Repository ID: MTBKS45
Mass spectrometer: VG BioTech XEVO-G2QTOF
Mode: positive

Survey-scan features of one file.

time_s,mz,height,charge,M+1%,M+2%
306,315.106,5.9e2,-,-,-
307,328.098,6.2e2,-,-,-
307,336.595,4.5e2,-,-,-
307,287.143,7.0e2,1,20,-
307,633.262,4.4e2,1,41,-
307,124.077,4.2e2,-,-,-
307,512.204,7.0e2,-,-,-
307,314.603,5.1e2,-,-,-
307,636.268,4.6e2,-,-,-
307,452.220,3.5e2,-,-,-
307,601.269,8.8e2,-,-,-
307,329.100,3.8e2,-,-,-
307,617.264,4.4e2,-,-,-
307,336.601,3.7e2,-,-,-
308,169.980,7.0e2,-,-,-
308,110.523,4.0e2,-,-,-
308,807.350,3.9e2,1,40,-
308,335.064,3.4e2,-,-,-
309,328.096,3.6e2,2,20,-
309,636.274,3.9e2,-,-,-
309,171.150,5.4e2,-,-,-
309,159.964,4.2e2,-,-,-
309,110.522,3.6e2,-,-,-
309,317.046,3.6e2,-,-,-
310,663.266,4.0e2,1,44,-
310,184.987,5.9e2,-,-,-
310,633.254,3.7e2,-,-,-
310,337.106,6.5e2,-,-,-
311,156.968,3.5e2,-,-,-
311,337.109,4.5e2,-,-,-
311,113.965,5.5e2,-,-,-
311,326.111,4.8e2,-,-,-
311,90.510,4.2e2,-,-,-
312,90.506,4.6e2,-,-,-
312,156.965,4.5e2,-,-,-
313,199.991,5.5e2,-,-,-
313,111.523,3.7e2,-,-,-
314,90.509,3.5e2,-,-,-
314,199.989,5.0e2,-,-,-
315,137.988,5.2e2,-,-,-
315,98.513,3.7e2,-,-,-
315,139.988,4.6e2,-,-,-
315,137.991,4.5e2,-,-,-
316,199.987,4.0e2,-,-,-
316,111.524,5.4e2,-,-,-
316,171.150,6.1e2,-,-,-
316,617.260,6.0e2,1,25,-
316,96.962,4.7e2,-,-,-
316,618.270,4.1e2,-,-,-
316,665.282,3.8e2,-,-,-
317,543.193,4.1e2,-,-,-
317,543.218,3.6e2,-,-,-
317,617.264,6.3e2,-,-,-
317,90.502,4.8e2,-,-,-
317,663.270,4.9e2,1,66,-
317,543.209,8.4e2,-,-,-
318,110.522,4.6e2,-,-,-
318,90.504,4.0e2,-,-,-
318,159.965,3.5e2,-,-,-
319,156.967,4.3e2,-,-,-
319,199.989,6.3e2,-,-,-
319,171.150,3.6e2,-,-,-
320,184.987,5.1e2,-,-,-
321,158.003,4.8e2,-,-,-
321,154.991,6.3e2,-,-,-
321,98.513,4.9e2,-,-,-
321,184.985,4.8e2,-,-,-
322,617.294,6.0e2,-,-,-
322,90.507,5.6e2,-,-,-
322,207.066,3.5e2,-,-,-
323,631.282,4.0e2,1,25,-
323,156.967,4.8e2,-,-,-
323,137.989,4.7e2,-,-,-
323,116.072,5.2e2,-,-,-
323,171.994,7.1e2,-,-,-
323,199.991,4.9e2,-,-,-
323,631.275,5.9e2,-,-,-
324,184.989,4.7e2,-,-,-
324,184.986,5.3e2,-,-,-
324,632.282,3.5e2,-,-,-
325,679.300,5.7e2,-,-,-
325,111.522,5.4e2,-,-,-
326,544.210,3.4e2,-,-,-
326,209.157,5.3e2,-,-,-
326,111.985,3.8e2,-,-,-
326,191.145,6.0e2,-,-,-
326,184.987,5.5e2,-,-,-
326,209.153,4.5e2,-,-,-
327,91.506,3.4e2,-,-,-
327,171.151,3.6e2,-,-,-
327,116.073,3.5e2,-,-,-
327,366.040,8.3e2,-,-,-
327,116.070,4.0e2,-,-,-
327,156.969,3.5e2,-,-,-
328,139.989,4.8e2,-,-,-
328,90.508,4.6e2,-,-,-
328,693.276,5.3e2,-,-,-
328,554.213,3.7e2,1,44,-
328,394.035,4.1e2,-,-,-
328,163.113,8.2e2,-,-,-
